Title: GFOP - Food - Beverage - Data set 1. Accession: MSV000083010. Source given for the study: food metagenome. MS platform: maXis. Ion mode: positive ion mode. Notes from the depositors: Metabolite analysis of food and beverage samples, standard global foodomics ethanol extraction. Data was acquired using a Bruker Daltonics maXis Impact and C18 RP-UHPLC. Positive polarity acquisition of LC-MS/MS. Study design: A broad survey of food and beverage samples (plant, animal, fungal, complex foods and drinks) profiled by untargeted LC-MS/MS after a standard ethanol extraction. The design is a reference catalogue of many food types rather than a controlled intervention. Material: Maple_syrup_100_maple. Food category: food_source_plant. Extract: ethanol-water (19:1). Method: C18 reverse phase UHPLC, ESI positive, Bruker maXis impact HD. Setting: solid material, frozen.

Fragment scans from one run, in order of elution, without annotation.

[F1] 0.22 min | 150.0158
tall (50-100%): m/z 86.9932 105.0041
medium (15-50%): m/z 68.9839 100.0245 110.0105 123.0140 128.0184 146.0286
short (0-15%): m/z 70.9789 82.0135 84.9659 87.9920 88.9919 96.9886 106.0043 107.0038 118.0339 120.0342 124.0155 124.9968 125.0140 129.0243

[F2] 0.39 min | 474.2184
tall (50-100%): m/z 132.1022
medium (15-50%): m/z 86.0977 130.0500
short (0-15%): m/z 84.0451 97.0301 109.0258 127.0394 131.0535 133.1065 134.0450 134.1093 136.0618 145.0513 146.0552 163.0585 268.1014 270.0961

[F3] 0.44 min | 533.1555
tall (50-100%): m/z 191.0395 200.0443 281.0703
medium (15-50%): m/z 209.0498 272.0652 279.0399 362.0956 399.0809
short (0-15%): m/z 127.0376 145.0496 155.0264 170.0326 182.0333 219.0186 249.0291 261.0279 263.0594 309.0480 321.0479 351.0585 381.0766 441.0889

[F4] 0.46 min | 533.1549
tall (50-100%): m/z 191.0397 200.0443 281.0709
medium (15-50%): m/z 127.0392 182.0341 209.0490 261.0302 272.0650 279.0378 362.0964 399.0814
short (0-15%): m/z 145.0490 155.0287 170.0314 219.0192 249.0292 282.0744 291.0367 309.0460 321.0515 381.0736 441.0929

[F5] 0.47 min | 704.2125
tall (50-100%): m/z 365.1060
medium (15-50%): m/z 163.0605 281.0709 362.0969
short (0-15%): m/z 97.0289 127.0392 145.0501 180.0868 185.0420 191.0390 200.0438 203.0519 209.0498 272.0652 282.0729 289.0898 325.1117 360.1522 363.0989 366.1104 367.1125 441.0904

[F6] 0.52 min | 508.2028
tall (50-100%): m/z 120.0813 166.0866
short (0-15%): m/z 103.0544 121.0842 127.0401 131.0498 145.0509 149.0611 167.0888 168.0922 200.0442 227.0907 267.0801 276.9950

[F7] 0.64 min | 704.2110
tall (50-100%): m/z 365.1061
medium (15-50%): m/z 281.0696
short (0-15%): m/z 85.0312 127.0405 145.0494 146.0516 163.0601 180.0877 185.0426 191.0405 200.0441 203.0537 209.0480 272.0674 325.1179 360.1518 362.0961 363.1010 366.1076 367.1018 399.0742 441.0952

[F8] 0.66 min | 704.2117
tall (50-100%): m/z 365.1059
medium (15-50%): m/z 163.0610 281.0706 362.0988
short (0-15%): m/z 85.0283 97.0278 127.0389 145.0485 180.0871 185.0428 191.0377 200.0436 203.0547 272.0691 289.0936 307.1010 325.1159 360.1525 363.1106 364.0949 366.1088

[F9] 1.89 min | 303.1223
tall (50-100%): m/z 137.0590
short (0-15%): m/z 122.0384 135.0494 138.0631 181.0661 241.0918

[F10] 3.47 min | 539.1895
tall (50-100%): m/z 539.1885
medium (15-50%): m/z 175.0380
short (0-15%): m/z 119.0492 131.0483 137.0604 138.0636 147.0466 151.0767 167.0706 239.0908 271.0976 272.0974 273.1068 285.1075 297.1136 344.0652 359.0841 377.0888 404.1386 491.1637 507.1265 536.1838

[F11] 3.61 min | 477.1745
tall (50-100%): m/z 475.1946
medium (15-50%): m/z 250.0820
short (0-15%): m/z 89.0604 133.0866 137.0597 151.0768 175.0370 177.1158 189.0534 204.0740 207.0649 217.0789 233.0789 251.0860 263.0876 264.0954 275.0880 277.1073 295.0761 427.1708 459.2800 477.1770

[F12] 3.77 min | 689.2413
tall (50-100%): m/z 219.1018 220.1049 689.2430
medium (15-50%): m/z 205.0479
short (0-15%): m/z 145.0485 146.0522 163.0610 167.0696 189.0911 190.0937 206.0527 221.1085 223.0556 249.0747 266.0763 279.0833 311.1898 329.1458 415.1344 429.1588 492.1667 493.1638

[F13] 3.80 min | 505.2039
tall (50-100%): m/z 205.0475 505.2042
short (0-15%): m/z 121.0636 137.0586 161.0598 179.0674 189.0951 204.0750 206.0493 217.0812 233.0810 249.0730 249.1142 293.0989 294.1030 305.1046 307.1136 308.1193 430.1567 431.1584 475.1953 503.1848

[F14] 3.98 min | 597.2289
tall (50-100%): m/z 597.2298
short (0-15%): m/z 127.0797 137.0619 167.0682 175.0377 183.0664 204.0770 205.0475 206.0607 219.0645 311.0911 341.1035 373.1267 385.1249 386.1300 399.1428 400.1509 401.1474 576.3913 577.3917 594.2245 595.2184

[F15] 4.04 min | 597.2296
tall (50-100%): m/z 576.3887 597.2305
medium (15-50%): m/z 577.3945
short (0-15%): m/z 112.0770 124.1149 137.0607 167.0675 175.0365 177.0590 204.0740 205.0480 219.0618 255.2148 385.1267 386.1227 399.1412 400.1436 401.1582 415.1403 578.3950 579.3993 595.2148

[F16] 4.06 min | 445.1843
tall (50-100%): m/z 445.1822
short (0-15%): m/z 137.0619 151.0428 167.0716 189.0527 203.0696 204.0773 205.0818 209.0832 221.0709 233.0802 309.1147 341.1422 430.3363

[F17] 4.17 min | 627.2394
tall (50-100%): m/z 205.0481 627.2411
medium (15-50%): m/z 624.0331
short (0-15%): m/z 155.0718 167.0703 181.0509 183.0667 191.0719 206.0500 209.0801 210.0851 217.0841 223.0573 415.1371 416.1376 429.1536 430.1587 431.1660 579.2181 624.2128 625.0361 625.2234

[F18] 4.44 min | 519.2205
tall (50-100%): m/z 519.2200
medium (15-50%): m/z 189.0535 233.0785 234.0859 277.1045 291.1201 444.1758
short (0-15%): m/z 137.0597 167.0723 189.0902 203.0659 219.0635 235.0906 247.0936 278.1059 292.1249 307.1179 308.1245 445.1793 446.1837 489.2117 516.2811

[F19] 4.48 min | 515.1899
tall (50-100%): m/z 440.1440 515.1893
medium (15-50%): m/z 441.1501
short (0-15%): m/z 137.0616 167.0676 425.1184 458.1478

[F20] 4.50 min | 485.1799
tall (50-100%): m/z 410.1360 485.1766
medium (15-50%): m/z 411.1387
short (0-15%): m/z 137.0588 140.0699 151.0763 177.0554 395.1090 428.1471 429.1428

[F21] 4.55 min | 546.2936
tall (50-100%): m/z 302.1978
medium (15-50%): m/z 303.2021 546.2926
short (0-15%): m/z 150.0791 174.0779 192.0879 284.1876 285.1919 304.2034

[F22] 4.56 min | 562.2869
tall (50-100%): m/z 318.1923 562.2881
medium (15-50%): m/z 319.1962
short (0-15%): m/z 137.0617 167.0696 190.0728 300.1804 301.1857 399.1614 470.7383

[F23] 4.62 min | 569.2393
tall (50-100%): m/z 327.1219 359.1503
medium (15-50%): m/z 137.0612 153.0540 167.0704 193.0856 313.1067 328.1324 341.1391 360.1543
short (0-15%): m/z 147.0460 151.0378 151.0770 179.0719 219.1002 281.1163 295.0964 299.1271 329.1254 331.1559 371.1491 567.3612

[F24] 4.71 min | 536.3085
tall (50-100%): m/z 292.2142 536.3087
short (0-15%): m/z 123.0680 137.0590 152.1431 164.0935 165.0972 190.1109 245.1768 274.2033 275.2053 292.1525 293.2169 294.2217 334.2235

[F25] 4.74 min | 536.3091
tall (50-100%): m/z 292.2149 536.3096
medium (15-50%): m/z 164.0933 274.2041
short (0-15%): m/z 83.0522 131.0494 135.1194 137.0615 152.1454 161.0562 165.0919 167.0712 175.0751 190.1088 222.1363 245.1722 275.2051 293.2172 294.2199 297.1097 334.2230 375.1071

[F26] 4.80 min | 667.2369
tall (50-100%): m/z 667.2372
medium (15-50%): m/z 440.1455 622.0297
short (0-15%): m/z 167.0708 177.0581 181.0510 191.0730 203.0690 249.0717 279.1933 373.1293 425.1213 441.1493 442.1646 443.1551 453.1501 458.1472 540.0275 619.2089 623.0312 637.2203 665.2108

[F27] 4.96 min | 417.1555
tall (50-100%): m/z 167.0701 181.0508 191.0711
medium (15-50%): m/z 131.0491 148.0542 163.0756 173.0622
short (0-15%): m/z 103.0544 133.0286 133.0636 137.0580 153.0543 161.0601 171.0629 175.0786 177.0545 179.0706 182.0518 190.0659 192.0738 205.0894 217.0819

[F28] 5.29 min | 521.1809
tall (50-100%): m/z 324.0986
medium (15-50%): m/z 325.1015 521.1791
short (0-15%): m/z 294.0852 309.0758 310.0779 326.1044 327.1107 337.1116 342.1081 365.1224

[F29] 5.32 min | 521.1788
tall (50-100%): m/z 324.0983
medium (15-50%): m/z 521.1760
short (0-15%): m/z 309.0725 310.0761 325.0946

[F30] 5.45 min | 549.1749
tall (50-100%): m/z 324.0979
medium (15-50%): m/z 309.0723 325.1016
short (0-15%): m/z 247.0616 247.0965 310.0776 326.1021 342.1086 547.3530 549.1812
